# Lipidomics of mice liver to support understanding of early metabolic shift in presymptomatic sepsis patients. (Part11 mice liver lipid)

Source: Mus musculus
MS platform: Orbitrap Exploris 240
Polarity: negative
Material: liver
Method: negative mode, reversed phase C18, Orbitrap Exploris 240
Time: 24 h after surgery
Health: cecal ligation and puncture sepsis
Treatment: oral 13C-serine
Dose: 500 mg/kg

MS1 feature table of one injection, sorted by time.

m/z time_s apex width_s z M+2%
790.481 450 7.0e4 5 - -
950.493 450 2.2e5 15 - -
749.524 450 2.1e5 8 - -
815.178 450 1.7e5 7 1 -
734.534 450 1.5e5 6 1 -
903.507 450 1.2e5 6 - -
994.491 450 1.1e5 16 - -
653.089 450 9.4e4 7 - -
1018.485 451 1.2e5 5 - -
727.107 452 3.4e5 6 1 64
795.533 452 2.3e5 14 - -
746.569 453 1.4e5 9 1 -
821.553 453 9.8e4 24 - -
730.106 453 9.0e4 6 - -
939.480 453 8.6e4 15 - -
742.540 454 2.6e5 7 1 -
203.074 454 1.8e5 12 - -
937.541 454 1.5e5 11 - -
834.566 454 1.7e5 9 - -
948.491 454 1.6e5 12 - -
870.603 454 9.7e4 7 - -
200.894 454 8.5e4 9 - -
200.643 455 1.4e5 9 - -
837.546 455 9.8e4 6 - -
200.637 455 7.3e4 4 - -
200.889 455 5.6e4 4 - -
887.528 456 2.8e5 12 - -
951.498 456 1.5e5 12 - -
608.331 456 1.4e5 22 - -
465.247 456 1.3e5 25 - -
956.494 456 1.1e5 4 - -
593.122 456 1.8e5 9 - -
989.493 456 1.4e5 10 - -
522.195 456 8.4e4 9 - -
796.535 456 7.9e4 12 - -
757.189 456 7.4e4 6 - -
205.988 456 5.6e4 7 - -
249.978 457 3.0e5 6 - -
1007.534 457 2.3e5 14 - -
876.574 457 2.3e5 8 - -
993.486 457 1.8e5 14 - -
835.568 457 8.2e4 10 - -
507.293 457 7.2e4 12 - -
966.547 457 7.0e4 8 - -
912.478 457 6.6e4 7 - -
607.328 458 3.5e5 17 - -
1062.476 458 3.1e5 14 1 -
716.145 458 1.7e5 6 1 -
836.544 458 1.6e5 10 - -
918.542 458 1.6e5 12 - -
1018.485 458 1.2e5 9 - -
535.289 458 9.9e4 13 - -
871.495 458 6.8e4 6 - -
936.539 458 2.2e5 14 - -
949.502 458 1.5e5 10 - -
1032.528 458 1.2e5 21 - -
872.184 458 1.2e5 7 - -
505.052 458 8.6e4 7 - -
445.084 458 6.8e4 5 - -
954.508 459 1.9e5 12 1 -
923.499 459 1.6e5 15 - -
1016.480 459 1.5e5 13 - -
793.168 459 1.5e5 7 1 75
938.474 459 1.5e5 14 - -
984.530 459 1.3e5 18 1 52
871.182 459 1.1e5 8 - -
1046.497 459 9.9e4 5 1 -
1198.450 459 8.7e4 7 - -
1006.523 460 2.1e5 8 - -
1130.461 460 1.9e5 8 1 -
888.532 460 1.5e5 9 - -
902.112 460 1.4e5 8 1 58
944.488 460 9.1e4 11 - -
495.244 460 8.3e4 26 - -
919.545 460 6.3e4 4 - -
1054.451 460 6.1e4 5 - -
1152.457 460 5.8e4 9 - -
1078.453 460 5.8e4 5 - -
873.159 460 2.0e5 7 1 73
990.481 460 1.6e5 15 1 48
928.504 460 1.5e5 10 1 49
1061.475 460 1.2e5 9 - -
1008.540 460 1.1e5 12 - -
300.013 460 8.4e4 20 - -
1058.468 460 7.8e4 11 1 -
1022.496 460 7.7e4 7 1 -
222.985 460 7.4e4 16 - -
796.165 460 6.6e4 4 1 -
877.503 460 5.8e4 7 1 -
1068.493 461 3.2e5 11 1 -
1017.488 461 1.3e5 10 - -
1084.468 461 9.7e4 10 1 -
996.494 461 7.2e4 5 - -
204.974 462 2.4e5 13 - -
1006.459 462 1.1e5 11 1 -
1136.482 462 1.1e5 8 1 -
212.946 462 7.5e4 20 - -
688.493 462 6.9e4 5 1 -
956.517 462 6.1e4 10 - -
257.955 462 8.5e4 18 - -
225.002 462 7.2e4 20 - -
1074.444 462 6.0e4 10 - -
297.004 463 6.0e4 9 - -
228.960 464 2.4e5 20 - -
222.028 464 9.6e4 20 - -
271.921 464 8.5e4 19 - -
258.952 464 6.7e4 40 - -
786.529 465 1.9e5 9 - -
761.581 466 7.5e4 8 1 -
843.166 466 1.2e5 9 1 60
362.934 466 6.1e4 38 - -
787.532 468 1.1e5 8 - -
580.494 468 8.1e4 6 1 -
1156.477 468 8.1e4 12 - -
871.164 468 7.9e4 7 1 -
990.549 468 6.0e4 9 - -
1026.520 468 3.4e5 12 1 -
964.543 468 2.7e5 26 - -
823.480 468 1.9e5 11 - -
1094.508 468 1.3e5 13 - -
948.511 468 1.3e5 10 - -
912.537 468 1.2e5 10 1 49
932.568 468 1.2e5 8 1 -
980.522 468 8.8e4 10 - -
809.505 468 8.2e4 11 - -
648.481 468 8.0e4 6 - -
1496.068 468 8.0e4 9 - -
591.348 468 6.9e4 9 - -
943.558 468 6.3e4 9 1 -
893.155 468 6.2e4 9 - -
997.421 468 5.9e4 11 - -
265.148 468 5.8e4 54 - -
870.166 468 5.6e4 7 - -
998.423 469 2.0e5 9 - -
797.534 469 1.1e5 10 - -
801.503 469 9.3e4 8 - -
859.453 469 9.2e4 9 - -
886.441 469 7.4e4 11 1 65
878.591 469 3.1e5 9 1 19
1478.023 469 2.3e5 7 1 66
852.492 469 2.0e5 10 1 24
942.470 469 1.6e5 9 - -
837.478 469 1.5e5 10 - -
567.088 469 1.3e5 6 1 26
926.425 469 1.1e5 10 1 -
1088.491 469 1.1e5 10 1 -
921.479 469 8.5e4 8 - -
867.585 469 7.3e4 7 - -
467.189 469 7.0e4 14 - -
962.551 469 6.4e4 10 - -
600.244 469 6.4e4 6 - -
902.492 469 6.1e4 5 - -
1068.419 469 5.9e4 10 - -
1033.544 469 5.9e4 12 - -
521.083 469 5.9e4 9 - -
814.539 470 3.0e5 8 1 -
796.466 470 2.8e5 10 1 54
880.538 470 1.8e5 12 1 -
1005.443 470 1.5e5 9 - -
890.456 470 1.2e5 9 - -
833.189 470 1.1e5 8 1 83
942.555 470 1.0e5 10 - -
879.195 470 9.4e4 6 1 62
920.477 470 8.8e4 10 - -
942.408 470 8.3e4 9 1 -
953.435 470 7.6e4 12 1 -
1095.511 470 7.5e4 12 - -
994.533 470 7.0e4 10 1 -
543.224 470 6.8e4 18 - -
869.166 470 6.3e4 10 - -
1497.071 470 5.8e4 7 - -
920.426 470 5.7e4 10 1 -
858.452 471 1.6e5 11 - -
845.565 471 1.3e5 11 1 -
883.435 471 9.9e4 7 1 -
1000.431 471 7.2e4 10 - -
940.475 471 6.4e4 7 - -
929.431 471 6.2e4 9 - -
925.439 471 6.2e4 9 - -
880.436 471 5.7e4 9 1 -
994.415 471 5.6e4 9 - -
299.919 471 5.6e4 13 - -
836.475 471 2.9e5 9 - -
832.588 471 1.3e5 10 - -
876.490 471 9.6e4 10 - -
799.468 471 5.6e4 10 - -
838.479 471 5.6e4 11 - -
872.487 472 1.8e5 9 1 -
965.547 472 1.6e5 26 - -
1072.428 472 9.3e4 10 1 -
891.465 472 8.9e4 9 - -
1004.439 473 2.0e5 11 - -
502.137 473 1.9e5 16 - -
1066.410 473 1.3e5 11 1 -
239.949 473 1.2e5 23 - -
512.166 473 1.1e5 20 1 -
943.476 473 9.4e4 10 - -
1134.398 473 7.8e4 9 1 -
871.474 473 6.1e4 8 - -
291.200 473 5.6e4 18 - -
